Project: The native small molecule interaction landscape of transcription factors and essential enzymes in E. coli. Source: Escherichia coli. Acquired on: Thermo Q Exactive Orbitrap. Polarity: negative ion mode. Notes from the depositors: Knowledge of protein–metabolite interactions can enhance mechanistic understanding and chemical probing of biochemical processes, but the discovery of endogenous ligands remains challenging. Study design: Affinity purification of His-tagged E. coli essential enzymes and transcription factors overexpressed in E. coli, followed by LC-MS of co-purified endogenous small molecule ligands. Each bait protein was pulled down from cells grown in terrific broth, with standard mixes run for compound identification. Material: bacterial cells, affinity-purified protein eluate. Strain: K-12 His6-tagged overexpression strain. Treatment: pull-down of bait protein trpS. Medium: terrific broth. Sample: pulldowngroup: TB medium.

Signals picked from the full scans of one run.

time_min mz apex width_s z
2.36 149.080 1.0e4 22 -
2.38 130.925 2.0e4 76 -
2.38 386.845 1.9e4 83 -
2.38 196.024 1.2e4 10 -
2.41 311.223 1.1e4 15 -
2.41 161.063 1.0e4 13 -
2.43 330.308 1.7e4 106 -
2.43 664.745 1.3e4 31 -
2.43 1481.959 1.2e4 12 -
2.45 558.781 1.8e4 47 -
2.45 309.170 9.8e3 19 -
2.47 132.065 1.2e4 22 -
2.49 200.894 2.2e4 76 -
2.49 179.107 1.1e4 19 -
2.51 134.023 1.1e4 10 -
2.51 193.107 9.7e3 15 -
2.53 280.880 2.8e4 96 -
2.53 129.029 1.1e4 13 -
2.56 215.906 3.6e4 79 -
2.58 116.042 1.7e4 69 -
2.58 298.247 1.1e4 14 -
2.58 281.139 1.1e4 27 -
2.58 144.102 9.0e3 12 -
2.60 224.077 3.2e4 90 -
2.60 1381.967 1.4e4 46 -
2.60 149.096 1.2e4 35 -
2.62 356.001 1.6e4 59 -
2.62 193.923 1.5e4 55 -
2.62 127.050 1.2e4 13 -
2.64 321.870 1.7e4 91 -
2.64 320.872 1.4e4 55 -
2.66 251.128 1.2e4 42 -
2.66 186.121 1.1e4 44 -
2.68 125.899 1.6e4 8 -
2.68 234.932 1.5e4 15 -
2.68 149.951 1.1e4 10 -
2.70 131.053 1.8e4 119 -
2.70 283.155 1.6e4 129 -
2.70 119.049 1.1e4 19 -
2.70 285.271 9.7e3 15 -
